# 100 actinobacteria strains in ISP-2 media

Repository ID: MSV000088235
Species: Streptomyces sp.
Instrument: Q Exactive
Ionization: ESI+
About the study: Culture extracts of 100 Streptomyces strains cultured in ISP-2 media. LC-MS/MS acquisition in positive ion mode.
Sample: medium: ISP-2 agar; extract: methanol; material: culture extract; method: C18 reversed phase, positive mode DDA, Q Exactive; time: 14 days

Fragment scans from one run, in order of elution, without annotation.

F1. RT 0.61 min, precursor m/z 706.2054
#mass, rel. int.
201.0398, 100
145.0499, 62
315.0717, 50
333.0824, 45
115.0393, 21
229.0712, 18
143.0342, 17
219.0506, 11
189.0398, 11
171.0292, 11
247.0821, 9
202.0432, 5
211.0606, 5
316.0753, 4

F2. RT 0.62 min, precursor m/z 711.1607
#mass, rel. int.
461.1275, 100
505.1177, 80
711.1606, 54
667.1711, 16
523.1276, 11
287.0744, 10
462.1310, 9
625.1596, 8
506.1211, 8
479.1383, 7

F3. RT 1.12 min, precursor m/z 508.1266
#mass, rel. int.
350.0568, 100
348.0414, 85
394.0468, 74
508.1263, 43
368.0682, 22
391.0833, 22
366.0523, 21
276.0198, 17
412.0565, 15
435.0742, 15
462.1201, 15
304.0146, 14
322.0255, 10
490.1135, 10
351.0602, 10
399.0974, 10
323.0328, 8
332.0461, 7
179.0455, 6
349.0444, 6
395.0490, 6
345.0417, 5

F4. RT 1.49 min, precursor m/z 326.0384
#mass, rel. int.
326.0383, 100
308.0277, 82
209.1289, 73
308.1610, 44
261.0321, 23
189.1349, 16
233.0371, 16
260.0241, 13
285.0852, 9
163.0505, 7
226.1557, 6
295.0202, 5
309.0304, 5
183.1133, 5
279.0246, 5
232.0293, 5
280.0334, 4
246.0450, 3

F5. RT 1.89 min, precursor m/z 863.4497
#mass, rel. int.
598.3207, 100
402.1993, 88
485.2370, 59
173.0926, 53
331.1621, 52
230.1142, 46
503.2466, 36
616.3315, 33
343.1986, 28
599.3237, 24
444.2465, 22
467.2265, 21
244.1299, 20
580.3096, 20
313.1516, 20
655.3432, 16
159.0770, 15
515.2833, 15
268.1664, 15
384.1898, 14
426.2360, 14
673.3528, 12

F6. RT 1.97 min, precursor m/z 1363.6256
#mass, rel. int.
455.2148, 100
251.1032, 55
205.1188, 36
456.2179, 23
115.0868, 13
252.1068, 7

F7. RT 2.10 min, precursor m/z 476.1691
#mass, rel. int.
476.1690, 100
370.1267, 10
257.0913, 5
285.1101, 2
256.0834, 1
371.1294, 1
433.1624, 1
227.1007, 1
273.0849, 1

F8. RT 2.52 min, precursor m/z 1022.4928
#mass, rel. int.
1022.4924, 100
512.2112, 13
925.4393, 6
907.4283, 4
879.4310, 3
794.3446, 2
440.2274, 2
283.1403, 2
592.2396, 2
397.1843, 2
782.4188, 1
495.1841, 1
415.1959, 1
926.4420, 1
378.2151, 1
513.2171, 1
669.1387, 1
396.2271, 1
890.4069, 1
1005.4677, 1
663.2781, 1
908.4334, 1

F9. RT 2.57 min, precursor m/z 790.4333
#mass, rel. int.
570.2902, 100
481.2418, 71
552.2792, 66
499.2523, 66
341.1827, 57
370.1728, 51
410.2044, 50
230.1142, 47
299.1360, 42
683.3739, 41
453.2102, 37
382.1734, 33
301.1513, 31
343.1988, 31
201.1235, 30
483.2567, 29
203.1395, 29
588.3014, 28
173.1289, 27
471.2210, 26
323.1727, 26
412.2202, 25

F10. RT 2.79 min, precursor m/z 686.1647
#mass, rel. int.
550.1479, 100
533.1209, 20
551.1506, 15
508.1260, 12
347.0442, 9
346.0364, 7
394.0467, 5
482.0529, 5
350.0566, 5
532.1376, 4
414.1316, 4
515.1102, 4

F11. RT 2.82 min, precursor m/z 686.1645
#mass, rel. int.
551.1509, 100
552.1529, 46
550.1480, 33
534.1232, 19
509.1290, 11
347.0429, 10
348.0461, 8
535.1260, 8
483.0565, 5
508.1266, 5
510.1312, 5
346.0367, 5
533.1227, 5
395.0498, 5
351.0596, 4

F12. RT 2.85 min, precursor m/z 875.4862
#mass, rel. int.
497.2729, 100
230.1141, 96
343.1986, 67
426.2357, 61
414.2359, 56
479.2624, 51
396.2252, 51
610.3585, 46
325.1878, 46
539.3195, 28
515.2826, 27
298.1769, 25
301.1512, 24
215.1399, 23
268.1661, 23
315.2040, 23
592.3464, 23
386.2411, 21
369.2141, 19
272.1613, 19
187.1441, 18
482.2972, 18

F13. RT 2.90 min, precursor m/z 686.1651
#mass, rel. int.
550.1483, 100
533.1211, 19
551.1509, 17
508.1262, 11
347.0445, 8
346.0367, 6
482.0533, 6
350.0567, 5
394.0468, 5
414.1320, 4
532.1376, 4

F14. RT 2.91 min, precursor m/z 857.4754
#mass, rel. int.
230.1142, 100
408.2253, 45
343.1985, 41
426.2358, 29
325.1880, 28
301.1515, 25
444.2465, 25
396.2252, 24
268.1664, 24
628.3683, 21
159.0769, 20
414.2359, 19
369.2143, 18
497.2732, 18
256.1296, 17
185.0926, 16
298.1767, 15
315.2034, 13
185.1290, 13
515.2840, 13
386.2410, 13
254.1506, 13

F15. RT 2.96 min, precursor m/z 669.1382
#mass, rel. int.
466.0342, 100
669.1382, 77
465.0263, 70
437.0317, 44
533.1215, 43
438.0376, 13
467.0379, 12
229.1553, 12
515.1109, 11
129.1025, 10
506.0536, 9
478.0579, 9
516.1204, 8
507.0613, 8
212.1033, 8
534.1227, 7
470.1131, 7
325.9518, 7
409.0376, 6
334.0974, 6
488.1244, 6
301.0152, 5

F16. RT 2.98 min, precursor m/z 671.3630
#mass, rel. int.
312.1562, 100
243.1346, 21
425.2407, 20
213.0875, 17
294.1455, 10
197.1289, 10
229.1190, 9
554.2837, 8
313.1598, 8
215.1396, 7
169.1341, 7
185.0925, 7
284.1611, 6
397.2456, 6
185.1653, 5
213.1601, 4

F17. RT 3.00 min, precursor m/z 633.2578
#mass, rel. int.
497.2367, 100
633.2534, 34
498.2400, 16
361.2201, 13
205.1189, 13
311.1357, 12
293.1251, 12
300.1562, 9
447.1525, 9
100.0760, 6
429.1419, 6
292.0936, 6
251.1033, 4
344.1935, 4

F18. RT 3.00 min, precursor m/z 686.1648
#mass, rel. int.
550.1481, 100
533.1210, 20
551.1510, 15
508.1260, 11
347.0445, 8
346.0367, 7
482.0529, 5
394.0468, 5
414.1319, 4
515.1109, 4
364.0475, 4

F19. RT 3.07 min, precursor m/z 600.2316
#mass, rel. int.
231.0769, 100
412.1148, 50
276.0984, 20
232.1084, 19
464.2150, 13
413.1180, 7
126.0916, 7
232.0806, 6
189.1237, 6
384.1198, 6
233.0925, 6

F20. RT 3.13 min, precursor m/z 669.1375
#mass, rel. int.
466.0343, 100
669.1377, 70
465.0262, 51
437.0313, 41
533.1219, 38
467.0364, 14
438.0380, 13
515.1108, 11
470.1136, 11
507.0609, 10
478.0580, 9
516.1175, 9
409.0368, 8
334.0976, 8
229.1556, 7
506.0519, 7
488.1240, 7
129.1024, 7
534.1258, 6
472.1293, 6
482.0539, 6
136.0761, 5

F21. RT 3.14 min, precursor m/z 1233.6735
#mass, rel. int.
412.1150, 100
413.1183, 64
231.0770, 48
617.2298, 29
616.2264, 28
414.1209, 15
232.0804, 14
480.2101, 11
232.1085, 11
276.0985, 11
618.2313, 10
384.1205, 6
481.2148, 5
277.1021, 5
233.1122, 4

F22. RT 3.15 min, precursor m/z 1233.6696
#mass, rel. int.
412.1150, 100
413.1181, 73
231.0770, 56
617.2295, 33
616.2267, 30
414.1206, 19
232.0806, 17
276.0985, 16
232.1086, 14
618.2325, 14
480.2102, 9
481.2130, 8
384.1202, 6
277.1021, 4
233.0927, 4
205.1189, 4

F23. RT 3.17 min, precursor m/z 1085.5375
#mass, rel. int.
381.1414, 100
494.2257, 91
466.2309, 61
593.2944, 45
270.1090, 27
611.3051, 21
383.1933, 20
839.4161, 16
722.3372, 16
355.1984, 15
229.1189, 14
482.2619, 13
328.1873, 12
565.2995, 12
740.3478, 11
209.0924, 11
512.2360, 10
710.3740, 9
353.1464, 8
335.1356, 8
495.2289, 8
448.2202, 7

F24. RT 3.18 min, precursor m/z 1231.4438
#mass, rel. int.
412.1147, 100
616.2264, 38
231.0769, 36
480.2099, 12
276.0984, 11
232.1085, 9
413.1178, 7
384.1198, 5
574.2156, 4
617.2293, 4

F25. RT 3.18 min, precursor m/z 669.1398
#mass, rel. int.
466.0342, 100
669.1381, 49
465.0262, 40
437.0315, 32
533.1215, 30
498.1086, 21
472.1297, 21
438.0389, 21
516.1178, 18
467.0378, 11
507.0599, 9
483.0614, 7
409.0369, 7
515.1108, 7
478.0574, 7
334.0977, 6
506.0512, 6
336.1127, 6
470.1112, 6
326.2081, 5
534.1261, 5
321.0177, 5

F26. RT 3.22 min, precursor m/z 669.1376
#mass, rel. int.
466.0341, 100
669.1383, 58
465.0262, 49
437.0314, 35
533.1215, 30
438.0384, 22
472.1296, 21
498.1084, 18
534.1577, 13
516.1188, 12
467.0370, 12
483.0605, 10
507.0611, 9
515.1104, 8
506.0518, 8
470.1142, 7
409.0369, 6
301.0151, 6
129.1025, 6
336.1131, 6
326.2087, 6
347.0442, 6

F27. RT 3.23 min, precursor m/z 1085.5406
#mass, rel. int.
381.1415, 100
494.2258, 93
466.2312, 61
593.2946, 51
270.1093, 29
839.4177, 21
383.1931, 18
482.2610, 16
611.3038, 16
722.3388, 16
209.0926, 16
355.1993, 14
512.2347, 12
565.2994, 12
412.1149, 12
328.1881, 11
229.1188, 10
740.3459, 10
710.3732, 9
495.2283, 9
231.0770, 8
335.1359, 8

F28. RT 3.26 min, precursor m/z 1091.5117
#mass, rel. int.
344.1461, 100
459.1732, 98
330.1303, 94
558.2419, 91
229.1189, 60
201.1238, 51
298.1404, 43
572.2577, 41
512.2366, 38
540.2313, 29
316.1510, 29
415.2198, 28
413.1674, 27
626.3044, 27
443.2144, 26
397.2094, 24
457.2297, 24
671.3257, 23
526.2519, 23
441.1627, 22
215.1033, 20
544.2627, 20

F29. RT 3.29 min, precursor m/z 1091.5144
#mass, rel. int.
459.1737, 100
344.1458, 87
558.2426, 81
330.1312, 75
229.1193, 56
201.1237, 49
298.1405, 44
512.2371, 43
443.2163, 37
626.3045, 31
572.2577, 29
316.1514, 29
540.2310, 26
415.2199, 26
526.2518, 23
671.3262, 23
397.2095, 22
413.1685, 21
530.2469, 20
643.3318, 18
328.1872, 17
383.2304, 16

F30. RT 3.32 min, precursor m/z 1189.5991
#mass, rel. int.
444.2097, 100
345.1416, 51
902.4127, 47
426.1997, 45
557.2946, 44
445.1933, 40
346.1254, 39
543.2044, 34
771.3165, 32
229.1187, 32
343.1623, 31
642.2726, 29
789.3290, 29
539.2848, 28
416.2143, 26
286.1400, 26
512.2723, 23
1001.4822, 22
327.1304, 21
217.0825, 21
884.3971, 21
244.0932, 17

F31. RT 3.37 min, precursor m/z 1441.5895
#mass, rel. int.
1441.5883, 100
379.2099, 45
738.3049, 31
623.2803, 22
494.2372, 11
232.1410, 11
1294.5082, 8
892.8248, 6
949.2640, 6
372.4172, 6
1433.9973, 6
482.3758, 6
597.2711, 6
1167.7017, 5
842.6780, 5
767.8036, 5
867.1198, 5
683.4705, 5
268.8114, 5
340.2758, 5
453.8819, 5
170.8452, 5

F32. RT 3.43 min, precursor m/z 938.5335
#mass, rel. int.
507.2938, 100
525.3044, 53
596.3422, 49
230.1140, 39
938.5342, 38
724.4012, 37
823.4710, 35
497.2737, 34
327.2038, 33
343.1985, 26
839.4637, 26
311.1721, 25
481.2783, 25
711.4068, 24
426.2363, 23
410.2407, 23
414.2364, 22
568.3480, 21
910.5369, 21
228.1349, 20
795.4742, 16
382.2096, 16

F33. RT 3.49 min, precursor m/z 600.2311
#mass, rel. int.
215.0820, 100
396.1200, 60
260.1035, 15
464.2151, 11
397.1232, 8
232.1086, 8
233.0926, 7
368.1250, 7
216.0855, 6

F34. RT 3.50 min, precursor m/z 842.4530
#mass, rel. int.
358.1981, 100
372.1775, 59
227.1032, 56
243.1346, 51
199.1081, 16
215.1396, 15
359.2014, 8
373.1809, 7
197.1291, 7
261.1455, 6
340.1869, 6
457.2670, 5
120.0810, 5

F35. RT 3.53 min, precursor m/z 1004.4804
#mass, rel. int.
330.1304, 100
558.2416, 89
459.1733, 85
344.1460, 80
229.1187, 59
201.1238, 48
215.1030, 35
572.2585, 29
443.2149, 23
415.2209, 20
540.2302, 18
512.2360, 18
441.1628, 16
169.0977, 16
445.1570, 14
626.3051, 14
457.2290, 14
397.2089, 13
231.0616, 12
544.2635, 12
298.1402, 12
328.1875, 12

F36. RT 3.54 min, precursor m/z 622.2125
#mass, rel. int.
486.1975, 100
622.2139, 78
436.1126, 40
418.1021, 30
300.0963, 21
487.2002, 13
390.1064, 9
254.0907, 8
255.0746, 6
282.0857, 6
409.1500, 4
201.1242, 4

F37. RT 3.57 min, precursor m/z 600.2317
#mass, rel. int.
215.0821, 100
396.1201, 62
260.1037, 15
464.2152, 10
232.1087, 9
397.1234, 8
368.1251, 8
233.0928, 6
216.0858, 6

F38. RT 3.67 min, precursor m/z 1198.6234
#mass, rel. int.
270.1091, 100
383.1936, 67
622.2730, 59
611.3052, 58
710.3738, 52
355.1986, 48
441.1990, 46
482.2621, 43
494.2262, 40
213.0875, 31
381.1416, 29
593.2932, 28
956.4965, 21
326.1721, 20
809.4431, 20
447.1886, 19
952.4966, 19
342.2040, 18
229.1189, 17
328.1872, 16
625.3204, 15
466.2311, 15

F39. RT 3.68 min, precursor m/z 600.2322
#mass, rel. int.
231.0770, 100
396.1201, 67
216.1138, 15
276.0986, 14
480.2101, 14
397.1234, 9
368.1251, 8
232.0805, 7
217.0978, 5

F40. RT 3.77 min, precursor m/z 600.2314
#mass, rel. int.
231.0771, 100
396.1202, 69
216.1138, 15
480.2104, 14
276.0987, 14
397.1235, 11
232.0806, 7
368.1251, 7
217.0979, 5

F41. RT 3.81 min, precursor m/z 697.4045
#mass, rel. int.
227.1397, 100
250.1808, 48
278.1758, 21
194.1181, 9
208.1702, 9
147.0809, 7
228.1432, 6
165.0916, 5
209.1291, 4
130.0865, 4

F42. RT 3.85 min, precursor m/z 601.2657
#mass, rel. int.
481.2420, 100
601.2637, 28
231.0771, 28
396.1200, 18
482.2453, 14
277.1302, 12
295.1408, 11
397.1230, 9
205.1189, 9
415.1624, 6
232.0803, 6
216.1138, 5
260.1030, 4
235.1082, 4

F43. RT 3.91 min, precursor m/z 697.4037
#mass, rel. int.
227.1395, 100
209.1289, 61
250.1807, 53
278.1757, 20
194.1180, 11
208.1700, 10
228.1433, 7
147.0808, 6
251.1842, 6
130.0866, 5
165.0915, 4

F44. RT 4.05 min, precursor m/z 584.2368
#mass, rel. int.
215.0821, 100
380.1251, 68
464.2152, 14
260.1036, 14
381.1283, 9
352.1300, 9
217.0977, 7
216.0856, 6
216.1136, 6

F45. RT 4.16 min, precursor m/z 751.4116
#mass, rel. int.
751.4120, 100
677.3750, 39
678.3783, 7

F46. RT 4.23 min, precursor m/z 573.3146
#mass, rel. int.
146.1179, 100
259.1658, 21
383.1822, 18
400.2088, 17
351.1559, 10
295.1659, 9
241.1552, 8
271.1658, 8
368.1825, 7
186.1129, 7
428.2038, 7
323.1609, 5
147.1211, 4

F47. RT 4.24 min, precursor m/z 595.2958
#mass, rel. int.
563.2704, 100
595.2966, 96
564.2735, 18
333.1430, 15

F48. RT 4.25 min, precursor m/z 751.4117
#mass, rel. int.
751.4118, 100
677.3751, 39
678.3780, 8
488.2751, 2

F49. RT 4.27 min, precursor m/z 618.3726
#mass, rel. int.
146.1180, 100
400.2090, 25
383.1824, 15
428.2040, 12
259.1659, 12
351.1563, 9
368.1826, 8
396.1782, 6
573.3156, 6
241.1552, 6
357.1127, 6
271.1654, 5
523.2772, 5
350.1720, 5
541.2878, 4

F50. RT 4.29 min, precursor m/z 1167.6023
#mass, rel. int.
595.2968, 100
563.2704, 32
596.2998, 11

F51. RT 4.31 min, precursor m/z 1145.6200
#mass, rel. int.
146.1179, 100
400.2090, 24
428.2039, 16
383.1823, 15
259.1659, 15
573.3149, 9
368.1827, 8
351.1559, 7
541.2883, 7
241.1552, 6
523.2773, 5
396.1775, 5
271.1657, 5
350.1718, 4

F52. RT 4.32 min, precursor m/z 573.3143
#mass, rel. int.
146.1179, 100
259.1659, 22
383.1822, 18
400.2088, 17
351.1559, 10
295.1659, 9
241.1552, 8
271.1659, 8
186.1129, 7
428.2039, 7
368.1825, 6
323.1610, 5
147.1211, 5
350.1718, 4

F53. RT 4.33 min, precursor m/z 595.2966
#mass, rel. int.
563.2704, 100
595.2967, 100
564.2734, 15
333.1429, 15
253.1165, 5

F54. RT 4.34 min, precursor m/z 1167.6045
#mass, rel. int.
595.2968, 100
563.2704, 32
596.2997, 11

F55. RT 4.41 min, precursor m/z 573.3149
#mass, rel. int.
146.1179, 100
259.1659, 21
383.1823, 19
400.2090, 18
380.2190, 11
295.1658, 11
241.1553, 10
351.1560, 10
271.1658, 8
186.1129, 7
368.1827, 6
428.2039, 6
323.1612, 5
396.1781, 4
147.1211, 4

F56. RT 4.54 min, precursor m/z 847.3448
#mass, rel. int.
767.3889, 100
768.3922, 20
677.3741, 18
749.3782, 10

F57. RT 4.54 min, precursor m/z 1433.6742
#mass, rel. int.
489.1473, 100
602.2319, 82
701.3007, 72
943.4257, 68
374.1203, 62
844.3591, 60
356.2188, 60
243.1347, 58
715.3160, 53
588.2166, 52
814.3832, 40
487.2052, 38
584.2212, 35
245.0773, 30
360.1044, 30
259.0932, 30
830.3438, 29
372.1776, 28
656.2787, 28
1056.5127, 28
957.4447, 27
342.2036, 25

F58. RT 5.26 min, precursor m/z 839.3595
#mass, rel. int.
505.1981, 100
367.1186, 42
687.2930, 35
390.1345, 16
487.1877, 15
349.1077, 13
506.2016, 12
491.1819, 11
335.0923, 10
473.1710, 10
546.2234, 8
675.2903, 7
688.2955, 7
514.1979, 6
353.1031, 6
523.2088, 6
368.1221, 5
671.3151, 4

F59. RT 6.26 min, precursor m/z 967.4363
#mass, rel. int.
660.3193, 100
263.1761, 45
327.1351, 38
280.2027, 29
421.1913, 28
688.3159, 20
459.1885, 19
661.3218, 18
561.2494, 17
353.1285, 16
299.1404, 13
528.1921, 13
291.1711, 13
308.1979, 13
561.1796, 12
360.1201, 12
196.0976, 10
708.3213, 10
195.1134, 10
336.1019, 9
384.1022, 8
807.3855, 8

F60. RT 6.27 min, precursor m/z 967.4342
#mass, rel. int.
660.3192, 100
263.1761, 47
327.1347, 35
280.2026, 26
561.2499, 25
421.1922, 22
459.1884, 20
308.1973, 19
688.3134, 16
528.1921, 16
299.1399, 16
360.1199, 14
384.1024, 13
291.1711, 12
661.3218, 12
353.1277, 12
322.1228, 11
195.1132, 11
561.1772, 10
401.1289, 10
708.3195, 9
404.1649, 8

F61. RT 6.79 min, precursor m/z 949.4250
#mass, rel. int.
670.3035, 100
642.3085, 95
543.2393, 42
474.2182, 36
571.2348, 28
327.1347, 24
652.2927, 22
624.2969, 21
526.2129, 19
718.3060, 18
491.2458, 18
671.3072, 16
643.3127, 15
263.1762, 14
789.3770, 12
459.1884, 12
299.1401, 12
501.2283, 10
360.1194, 9
817.3694, 8
816.3038, 8
597.2875, 6

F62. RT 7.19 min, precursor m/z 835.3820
#mass, rel. int.
543.2394, 100
474.2182, 92
572.2182, 77
642.3085, 76
526.2130, 56
263.1761, 50
571.2349, 49
670.3035, 47
718.3038, 30
500.2337, 28
652.2924, 27
719.2885, 26
491.2446, 25
504.1559, 24
345.1454, 23
196.0974, 22
290.1870, 22
624.2983, 21
501.2310, 18
736.3143, 18
406.1550, 17
643.3070, 15

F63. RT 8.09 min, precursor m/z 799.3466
#mass, rel. int.
433.0579, 100
387.0523, 56
799.3484, 24
415.0474, 9
434.0615, 9
